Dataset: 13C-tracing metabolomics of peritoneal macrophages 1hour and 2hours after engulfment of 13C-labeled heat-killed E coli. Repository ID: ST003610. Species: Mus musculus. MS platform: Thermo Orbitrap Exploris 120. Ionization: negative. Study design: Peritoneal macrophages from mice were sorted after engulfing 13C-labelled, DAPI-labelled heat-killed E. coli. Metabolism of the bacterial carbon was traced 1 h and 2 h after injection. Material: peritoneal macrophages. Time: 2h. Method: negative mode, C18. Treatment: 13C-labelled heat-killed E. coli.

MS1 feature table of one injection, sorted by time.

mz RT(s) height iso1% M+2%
579.412 132 2.7e5 - -
308.198 132 2.6e5 - -
136.893 132 2.4e5 - -
780.592 132 2.2e5 - -
361.242 132 1.9e5 - -
507.191 132 1.9e5 - -
379.297 132 1.5e5 - -
144.924 132 1.2e5 - -
537.310 132 8.7e4 - -
381.195 132 3.9e5 - -
545.264 132 2.4e5 - -
570.332 132 1.5e5 - -
391.270 132 1.3e5 - -
653.358 132 3.5e5 - -
513.355 132 1.8e5 - -
227.202 132 1.7e5 - -
378.301 133 3.5e5 - -
307.205 133 2.9e5 - -
425.240 133 1.9e5 - -
392.292 133 1.8e5 - -
202.076 133 1.6e5 - -
445.226 133 1.4e5 - -
475.382 133 1.0e5 - -
779.590 133 3.2e5 - -
522.222 133 2.1e5 - -
66.010 133 1.6e5 - -
427.182 133 4.3e5 - -
509.261 133 3.9e5 43 -
239.165 133 1.1e5 - -
93.824 134 4.0e5 - -
407.283 134 3.6e5 - -
351.189 134 3.0e5 - -
457.212 134 2.9e5 - -
525.310 134 2.7e5 - -
654.360 134 2.5e5 - -
515.235 134 2.4e5 - -
351.217 134 2.4e5 - -
413.174 134 2.2e5 - -
393.312 134 2.2e5 - -
283.228 134 2.1e5 - -
349.215 134 2.0e5 - -
97.328 134 5.1e5 - -
417.172 134 4.6e5 - -
481.302 134 3.2e5 - -
147.959 134 1.3e5 - -
94.075 134 1.1e5 - -
665.316 134 1.1e5 - -
495.300 134 2.8e5 - -
284.268 134 2.4e5 - -
331.284 134 2.2e5 - -
872.694 134 1.9e5 - -
433.263 134 1.6e5 - -
585.360 134 1.6e5 - -
505.206 134 1.3e5 - -
527.253 134 3.6e5 - -
547.422 134 2.8e5 - -
823.969 134 1.9e5 - -
812.970 134 1.9e5 - -
831.595 135 4.1e5 48 -
677.449 135 3.8e5 - -
592.866 135 3.3e5 - -
531.248 135 2.5e5 - -
468.235 135 2.3e5 - -
68.996 135 1.9e5 - -
671.466 135 1.8e5 - -
161.022 135 1.7e5 - -
348.203 135 1.6e5 - -
281.249 135 1.6e5 - -
367.269 135 4.0e5 - -
369.267 135 2.5e5 - -
387.294 135 2.3e5 - -
404.328 135 2.2e5 - -
439.256 135 2.0e5 - -
270.216 135 1.6e5 - -
221.155 135 4.1e5 - -
166.994 135 2.9e5 - -
809.516 135 2.0e5 - -
581.355 135 1.5e5 - -
599.508 135 1.1e5 - -
448.187 135 9.7e4 - -
103.040 135 4.4e5 - -
197.155 135 3.2e5 - -
523.217 135 3.1e5 - -
377.273 135 2.9e5 - -
618.485 135 2.5e5 - -
791.487 135 1.9e5 - -
837.478 135 1.7e5 - -
351.220 135 1.6e5 - -
527.450 135 1.4e5 - -
782.498 136 4.1e5 - -
341.270 136 3.8e5 - -
447.245 136 3.5e5 - -
701.534 136 2.9e5 - -
405.286 136 2.6e5 - -
345.283 136 2.0e5 - -
596.391 136 1.5e5 - -
481.115 136 1.4e5 - -
746.562 136 1.3e5 - -
412.172 136 5.0e5 - -
802.560 136 4.9e5 - -
474.388 136 4.8e5 - -
433.167 136 4.6e5 - -
592.364 136 3.4e5 - -
735.538 136 3.3e5 - -
699.479 136 3.0e5 - -
823.467 136 2.9e5 - -
471.264 136 2.8e5 - -
429.245 136 2.3e5 - -
97.579 136 1.4e5 - -
766.539 136 1.4e5 - -
510.263 136 1.1e5 - -
455.267 136 5.2e5 - -
445.247 136 4.8e5 - -
818.952 136 3.2e5 - -
871.691 136 2.8e5 - -
404.292 136 2.8e5 - -
121.030 136 2.3e5 - -
737.536 136 2.3e5 - -
94.981 136 1.7e5 - -
140.986 136 1.6e5 - -
395.239 137 2.4e5 - -
419.169 137 2.2e5 - -
138.890 137 1.5e5 - -
491.359 137 5.2e5 - -
285.244 137 3.1e5 - -
413.231 137 3.0e5 - -
758.579 137 2.9e5 - -
813.472 137 1.6e5 - -
248.582 137 1.5e5 - -
840.567 137 5.1e5 - -
423.112 137 4.9e5 - -
784.513 137 4.9e5 64 -
437.128 137 4.8e5 - -
817.951 137 4.2e5 - -
814.559 137 3.2e5 - -
539.326 137 3.0e5 - -
842.592 137 2.7e5 - -
819.453 137 2.5e5 - -
402.143 137 2.4e5 - -
87.617 137 2.3e5 - -
803.563 137 2.1e5 - -
779.517 137 2.1e5 - -
561.438 137 1.9e5 - -
444.261 137 1.8e5 - -
832.962 137 1.7e5 - -
207.106 137 1.5e5 - -
961.030 137 1.4e5 - -
469.292 137 4.0e5 - -
365.248 137 3.6e5 - -
673.965 137 3.4e5 - -
233.155 137 3.2e5 - -
844.485 137 2.7e5 - -
774.565 137 2.6e5 - -
134.897 137 2.2e5 - -
736.532 137 2.2e5 - -
308.198 137 2.0e5 - -
123.902 137 1.9e5 - -
380.247 137 1.9e5 - -
702.541 137 1.1e5 - -
618.477 138 3.7e5 52 -
850.978 138 2.3e5 - -
818.452 138 4.1e5 - -
882.522 138 3.6e5 - -
678.451 138 1.9e5 - -
430.215 138 1.4e5 - -
91.316 138 1.3e5 - -
750.544 138 1.2e5 - -
783.501 138 2.5e5 - -
309.174 138 1.9e5 - -
239.060 138 1.6e5 - -
844.522 138 5.3e5 27 -
762.528 138 4.5e5 - -
831.502 138 3.2e5 - -
165.019 138 3.1e5 - -
759.501 138 3.0e5 - -
614.358 138 2.8e5 - -
330.292 138 2.4e5 - -
839.458 138 2.3e5 - -
256.236 138 2.0e5 - -
455.277 139 3.3e5 - -
383.257 139 3.3e5 - -
415.211 139 3.0e5 - -
425.071 139 2.6e5 - -
435.164 139 2.6e5 - -
65.014 139 2.5e5 - -
459.255 139 2.2e5 - -
373.278 139 1.4e5 - -
595.373 139 1.4e5 - -
87.393 139 1.2e5 - -
551.363 139 2.6e5 - -
83.025 139 2.4e5 - -
803.564 139 2.0e5 - -
746.562 139 1.7e5 - -
283.228 139 1.6e5 - -
822.579 139 1.4e5 - -
161.914 139 1.3e5 - -
604.959 139 4.0e5 - -
369.267 139 3.5e5 - -
743.487 139 2.4e5 - -
596.391 139 2.2e5 - -
185.075 139 1.9e5 - -
587.355 139 1.9e5 - -
774.529 139 1.7e5 - -
534.355 140 4.3e5 - -
702.597 140 3.8e5 - -
469.293 140 3.4e5 - -
90.059 140 2.9e5 - -
838.955 140 2.4e5 - -
839.958 140 2.1e5 - -
686.470 140 1.8e5 - -
872.695 140 1.7e5 - -
701.513 140 3.6e5 - -
565.245 140 3.2e5 - -
564.250 140 2.5e5 - -
791.554 140 2.1e5 - -
822.559 140 2.0e5 - -
419.169 140 1.9e5 - -
685.462 140 1.7e5 - -
90.171 140 1.7e5 - -
128.035 140 1.6e5 - -
797.550 140 1.6e5 - -
795.573 140 1.3e5 - -
594.377 140 4.9e5 - -
392.318 140 4.3e5 - -
814.560 140 3.3e5 59 -
293.180 140 2.7e5 - -
493.188 140 2.6e5 - -
582.379 140 1.8e5 - -
858.678 140 1.2e5 - -
832.461 140 4.0e5 64 -
735.501 140 2.8e5 - -
723.516 140 2.1e5 - -
248.582 140 2.0e5 - -
101.024 140 2.0e5 - -
281.249 140 1.6e5 - -
471.274 140 1.6e5 - -
137.941 141 3.4e5 - -
536.406 141 2.9e5 - -
526.203 141 2.7e5 - -
727.548 141 2.0e5 - -
850.979 141 1.8e5 - -
241.073 141 3.0e5 - -
199.007 141 1.5e5 - -
697.482 141 1.3e5 - -
138.890 141 1.2e5 - -
907.534 141 3.4e5 - -
171.103 141 2.6e5 - -
409.262 141 2.2e5 - -
794.570 141 1.8e5 - -
774.566 141 1.6e5 - -
845.635 141 1.5e5 - -
180.034 141 1.3e5 - -
160.937 141 9.2e4 - -
399.252 141 4.9e5 36 -
585.528 141 3.8e5 - -
132.868 141 3.0e5 - -
592.364 141 3.0e5 - -
698.973 141 2.1e5 - -
331.284 141 2.0e5 - -
248.973 141 1.8e5 - -
185.028 142 4.3e5 - -
291.200 142 3.9e5 - -
97.328 142 3.5e5 - -
611.329 142 3.0e5 - -
381.241 142 2.8e5 - -
251.096 142 2.8e5 - -
458.261 142 2.3e5 - -
187.098 142 1.6e5 - -
499.250 142 1.4e5 - -
734.498 142 4.9e5 - -
588.467 142 2.5e5 - -
522.221 142 2.2e5 - -
192.083 142 1.8e5 - -
94.981 142 1.7e5 - -
675.497 142 2.5e5 - -
686.470 142 2.4e5 - -
330.292 142 2.0e5 - -
375.273 142 2.0e5 - -
91.317 142 1.9e5 - -
492.192 142 1.8e5 - -
66.010 142 1.6e5 - -
351.196 142 1.6e5 - -
394.299 142 1.4e5 - -
126.905 142 9.0e4 - -
155.002 142 4.1e5 - -
213.186 142 4.0e5 - -
91.058 142 3.0e5 - -
699.478 142 2.5e5 77 -
339.231 142 2.0e5 - -
612.386 142 2.0e5 - -
94.925 142 1.5e5 - -
439.255 142 1.4e5 - -
779.570 142 1.4e5 - -
308.198 142 1.3e5 - -
787.511 142 1.2e5 - -
369.268 143 4.7e5 - -
312.172 143 4.7e5 - -
591.333 143 1.8e5 - -
504.211 143 1.5e5 - -
482.334 143 1.4e5 - -
127.341 143 1.2e5 - -
147.959 143 1.2e5 - -
404.328 143 2.0e5 - -
786.506 143 1.4e5 - -
673.563 143 1.3e5 - -
135.042 143 1.2e5 - -
491.191 143 5.1e5 - -
860.530 143 2.9e5 - -
95.280 143 2.8e5 - -
607.443 143 2.0e5 - -
686.973 143 1.8e5 - -
519.258 143 1.7e5 - -
596.348 144 1.7e5 - -
419.133 144 1.3e5 - -
712.486 144 2.9e5 - -
365.226 144 1.4e5 - -
160.937 144 1.3e5 - -
761.581 144 1.0e5 - -
807.502 144 3.7e5 70 -
337.143 144 3.3e5 - -
98.171 144 3.0e5 - -
91.317 144 2.4e5 - -
369.241 144 1.9e5 - -
727.548 144 1.8e5 - -
448.187 144 1.6e5 - -
525.311 144 1.5e5 - -
100.934 144 1.2e5 - -
297.244 144 5.0e5 27 -
444.262 144 4.0e5 - -
613.560 144 2.4e5 - -
389.283 144 2.3e5 - -
582.380 144 2.2e5 - -
763.532 144 2.0e5 - -
867.539 145 1.8e5 - -
737.537 145 1.6e5 - -
313.165 145 1.4e5 - -
586.532 145 1.4e5 - -
167.837 145 1.3e5 - -
305.216 145 1.2e5 - -
339.140 145 1.1e5 - -
301.166 145 1.1e5 - -
909.550 145 4.4e5 58 -
436.283 145 4.3e5 - -
673.463 145 3.6e5 - -
398.258 145 2.7e5 - -
88.004 145 1.9e5 - -
343.181 145 1.7e5 - -
841.570 145 1.6e5 - -
333.220 145 1.0e5 - -
459.255 145 3.0e5 - -
269.212 145 2.4e5 - -
712.988 145 1.9e5 - -
348.266 145 1.6e5 - -
603.352 145 1.4e5 - -
338.237 145 1.2e5 - -
797.550 145 1.2e5 - -
676.500 145 1.1e5 - -
685.964 145 2.2e5 - -
180.034 145 1.9e5 - -
420.153 145 1.5e5 - -
365.249 146 4.9e5 - -
871.549 146 4.7e5 58 -
483.041 146 2.8e5 - -
199.007 146 1.1e5 - -
349.091 146 1.0e5 - -
369.301 146 2.4e5 - -
828.568 146 1.4e5 - -
389.296 146 5.1e5 - -
369.269 146 4.9e5 - -
746.507 146 3.2e5 - -
225.186 146 2.5e5 - -
389.288 146 2.5e5 - -
430.215 146 2.2e5 - -
95.504 146 2.1e5 - -
185.075 146 1.9e5 - -
160.038 146 1.6e5 - -
555.481 146 1.5e5 - -
154.869 146 1.1e5 - -
483.328 147 2.6e5 - -
523.341 147 1.6e5 - -
66.010 147 1.5e5 - -
413.166 147 1.3e5 - -
248.973 147 1.1e5 - -
299.202 147 2.9e5 - -
959.526 147 1.9e5 - -
140.986 147 1.7e5 - -
863.565 147 1.3e5 - -
531.248 147 1.3e5 - -
666.319 147 9.8e4 - -
847.549 147 2.2e5 - -
256.236 147 1.7e5 - -
147.959 147 1.4e5 - -
452.294 147 1.4e5 - -
135.042 147 1.1e5 - -
447.236 147 5.3e5 - -
769.502 147 2.5e5 - -
805.579 147 1.8e5 - -
849.644 147 1.7e5 - -
780.571 147 1.3e5 - -
366.217 148 2.4e5 - -
